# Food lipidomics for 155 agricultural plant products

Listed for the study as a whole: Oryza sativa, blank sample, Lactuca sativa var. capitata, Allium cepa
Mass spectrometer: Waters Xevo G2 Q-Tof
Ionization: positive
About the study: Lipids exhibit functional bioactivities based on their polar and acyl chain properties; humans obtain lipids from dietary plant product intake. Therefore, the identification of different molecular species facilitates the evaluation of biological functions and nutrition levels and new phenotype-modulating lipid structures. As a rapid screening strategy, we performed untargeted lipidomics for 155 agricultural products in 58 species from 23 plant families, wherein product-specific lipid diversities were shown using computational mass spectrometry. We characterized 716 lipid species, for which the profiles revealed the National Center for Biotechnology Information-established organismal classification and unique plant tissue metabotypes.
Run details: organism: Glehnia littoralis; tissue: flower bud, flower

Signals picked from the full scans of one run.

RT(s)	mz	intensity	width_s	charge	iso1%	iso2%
166	329.240	3.2e2	2	-	-	-
166	355.261	2.5e2	1	-	-	-
167	379.299	7.1e2	4	-	-	-
167	804.527	5.1e2	3	-	-	-
167	599.402	2.7e2	2	-	-	-
167	271.097	7.8e2	5	-	-	-
167	285.295	8.5e2	3	-	-	-
167	207.159	5.5e2	3	-	-	-
167	391.274	4.0e2	2	-	-	-
167	830.558	3.9e2	4	-	-	-
167	458.324	3.8e2	3	-	-	-
167	329.248	3.1e2	2	-	-	-
167	309.231	2.8e2	1	-	-	-
167	328.239	1.4e3	5	-	-	-
167	762.492	1.1e3	3	1	38	-
167	190.957	7.1e2	4	-	-	-
167	171.149	5.8e2	6	-	-	-
167	567.388	4.5e2	3	-	-	-
167	459.319	3.8e2	3	-	-	-
168	804.565	6.7e2	3	-	-	-
168	801.495	3.4e2	2	-	-	-
168	243.168	2.8e2	3	-	-	-
168	376.284	1.5e3	3	1	32	-
169	566.371	7.0e2	3	-	-	-
169	584.424	6.2e2	3	-	-	-
169	217.049	4.4e2	7	-	-	-
169	147.930	1.0e3	5	-	-	-
170	583.420	6.0e2	2	-	-	-
170	169.134	4.7e2	2	-	-	-
170	311.238	4.1e2	2	-	-	-
170	279.163	2.6e2	3	-	-	-
170	585.428	4.8e2	2	-	-	-
170	566.378	7.1e2	4	-	-	-
170	271.095	5.4e2	7	-	-	-
170	175.147	5.2e2	3	-	-	-
170	244.190	4.9e2	3	-	-	-
170	780.512	2.9e2	2	-	-	-
170	567.415	2.9e2	4	-	-	-
170	211.175	3.6e2	3	-	-	-
171	287.228	5.1e2	3	-	-	-
171	187.132	5.1e2	2	-	-	-
171	171.155	2.6e2	2	-	-	-
171	171.149	9.7e2	2	-	-	-
171	445.401	4.8e2	1	-	-	-
171	193.159	3.0e2	2	-	-	-
171	149.931	1.4e3	6	-	-	-
171	227.162	3.3e2	2	-	-	-
171	528.403	3.1e2	2	-	-	-
171	193.050	3.5e2	4	-	-	-
171	114.092	3.1e2	4	-	-	-
172	285.301	9.7e2	3	-	-	-
172	441.374	5.6e2	3	-	-	-
172	235.169	4.1e2	2	-	-	-
172	401.395	4.0e2	3	-	-	-
172	229.199	3.6e2	3	-	-	-
172	227.178	3.4e2	2	-	-	-
172	567.427	3.7e2	2	-	-	-
172	603.433	7.8e2	2	-	-	-
172	377.321	3.8e2	1	-	-	-
172	233.047	3.3e2	3	-	-	-
172	444.365	3.1e2	3	-	-	-
172	237.188	2.6e2	2	-	-	-
172	465.301	2.5e2	3	-	-	-
173	584.416	1.0e3	3	-	-	-
173	128.102	6.0e2	1	-	-	-
173	391.286	6.0e2	3	-	-	-
173	590.412	4.2e2	4	-	-	-
173	129.098	2.6e2	3	-	-	-
173	583.413	7.9e2	5	-	-	-
173	203.034	5.8e2	6	-	-	-
173	383.294	5.4e2	2	-	-	-
173	207.161	3.6e2	5	-	-	-
173	567.407	3.1e2	2	-	-	-
173	589.411	1.1e3	2	-	-	-
173	505.349	4.3e2	2	-	-	-
173	379.337	4.1e2	3	-	-	-
173	780.524	4.0e2	3	-	-	-
173	485.343	3.5e2	2	-	-	-
174	149.933	8.6e2	4	-	-	-
174	170.126	5.8e2	4	-	-	-
174	537.378	5.3e2	4	-	-	-
174	690.502	3.3e2	3	-	-	-
174	491.278	8.4e2	3	1	40	-
174	536.339	7.7e2	3	-	-	-
174	203.182	6.9e2	2	-	-	-
174	219.175	5.5e2	5	-	-	-
174	169.131	4.0e2	4	-	-	-
174	515.279	2.8e2	2	-	-	-
174	137.132	1.7e3	3	-	-	-
174	550.347	1.3e3	2	-	-	-
174	522.317	8.2e2	2	-	-	-
174	578.345	6.8e2	2	-	-	-
174	566.386	6.6e2	4	-	-	-
174	301.106	3.9e2	3	-	-	-
174	427.348	3.5e2	6	-	-	-
174	213.185	3.2e2	3	-	-	-
174	328.320	2.8e2	2	-	-	-
175	549.335	1.3e3	4	-	-	-
175	502.392	5.0e2	2	-	-	-
176	522.332	8.8e2	2	-	-	-
176	508.304	6.5e2	4	-	-	-
176	523.328	2.6e2	3	-	-	-
176	181.124	5.4e2	4	-	-	-
176	813.551	4.1e2	4	-	-	-
176	568.435	2.9e2	4	-	-	-
176	536.351	3.4e2	1	-	-	-
176	183.150	2.7e2	4	-	-	-
176	808.556	6.6e2	1	-	-	-
176	540.413	5.9e2	2	-	-	-
176	603.426	5.1e2	5	-	-	-
176	829.508	5.1e2	3	-	-	-
176	467.378	4.8e2	2	-	-	-
176	849.492	2.7e2	2	-	-	-
176	848.570	2.6e2	2	-	-	-
177	410.319	1.6e3	3	-	-	-
177	824.556	1.6e3	5	1	61	-
177	818.528	4.6e2	1	-	-	-
177	461.344	4.0e2	2	-	-	-
177	884.546	3.2e2	4	-	-	-
177	813.519	1.2e3	3	1	61	-
177	410.312	1.0e3	2	-	-	-
177	806.550	8.0e2	6	-	-	-
177	203.033	4.7e2	3	-	-	-
177	549.326	4.2e2	1	-	-	-
177	810.556	3.4e2	2	-	-	-
177	773.530	8.0e2	2	-	-	-
177	502.407	4.7e2	2	-	-	-
177	359.319	4.0e2	3	-	-	-
177	797.551	3.6e2	4	-	-	-
177	611.467	7.4e2	5	-	-	-
177	807.531	7.2e2	1	-	-	-
177	866.584	6.7e2	2	-	-	-
177	690.501	3.5e2	2	-	-	-
177	567.394	3.4e2	2	-	-	-
177	809.556	2.6e2	3	-	-	-
178	584.432	7.1e2	4	-	-	-
178	791.561	5.1e2	2	-	-	-
178	207.148	3.7e2	2	-	-	-
178	149.936	6.0e2	3	-	-	-
178	111.093	5.4e2	8	-	-	-
178	776.500	5.1e2	2	-	-	-
178	774.528	4.4e2	5	-	-	-
178	566.398	3.6e2	2	-	-	-
178	335.271	3.0e2	1	-	-	-
178	794.552	2.8e2	2	-	-	-
178	584.417	1.1e3	3	1	53	-
178	780.540	3.4e2	3	-	-	-
178	301.217	4.6e2	6	-	-	-
178	339.167	3.2e2	2	-	-	-
179	794.530	3.9e2	2	-	-	-
179	271.100	5.0e2	3	-	-	-
179	429.350	4.6e2	3	-	-	-
179	604.436	2.7e2	1	-	-	-
179	201.168	2.5e2	1	-	-	-
179	317.250	1.1e3	2	-	-	-
179	796.550	8.0e2	3	-	-	-
179	301.108	4.0e2	6	-	-	-
180	334.272	1.5e3	2	-	-	-
180	808.474	3.3e2	2	-	-	-
180	429.386	3.0e2	3	-	-	-
180	822.578	2.9e2	2	-	-	-
180	510.427	8.4e2	2	-	-	-
180	612.481	4.6e2	2	-	-	-
180	566.377	4.5e2	7	-	-	-
180	395.330	3.4e2	2	-	-	-
180	190.959	7.8e2	5	-	-	-
180	219.173	6.0e2	2	-	-	-
180	782.573	3.8e2	3	-	-	-
180	139.123	3.1e2	2	-	-	-
180	379.298	1.1e3	2	-	-	-
180	199.173	2.9e2	4	-	-	-
181	426.317	3.8e2	4	-	-	-
181	425.306	7.3e2	4	-	-	-
181	690.503	3.3e2	2	-	-	-
181	602.427	1.8e3	9	-	-	-
181	425.302	1.3e3	3	-	-	-
181	369.280	5.4e2	3	-	-	-
182	111.089	4.1e2	3	-	-	-
182	183.147	2.8e2	3	-	-	-
182	434.308	2.5e2	3	-	-	-
182	536.366	5.2e2	2	-	-	-
182	129.103	3.4e2	5	-	-	-
182	198.157	2.6e2	2	-	-	-
183	824.545	4.1e2	3	-	-	-
183	806.539	3.7e2	5	-	-	-
183	758.563	3.1e2	7	-	-	-
183	439.351	2.6e2	7	-	-	-
183	422.323	5.9e2	4	-	-	-
183	169.128	5.1e2	7	-	-	-
184	434.803	9.0e2	7	-	-	-
184	442.800	3.0e2	4	-	-	-
184	125.103	2.5e2	9	-	-	-
185	171.151	4.7e2	11	-	-	-
185	478.355	3.9e2	9	-	-	-
185	479.353	3.6e2	4	-	-	-
185	414.273	5.9e2	8	-	-	-
185	478.346	4.7e2	5	-	-	-
185	413.789	4.5e2	4	-	-	-
185	199.169	4.1e2	7	-	-	-
186	190.956	5.7e2	5	-	-	-
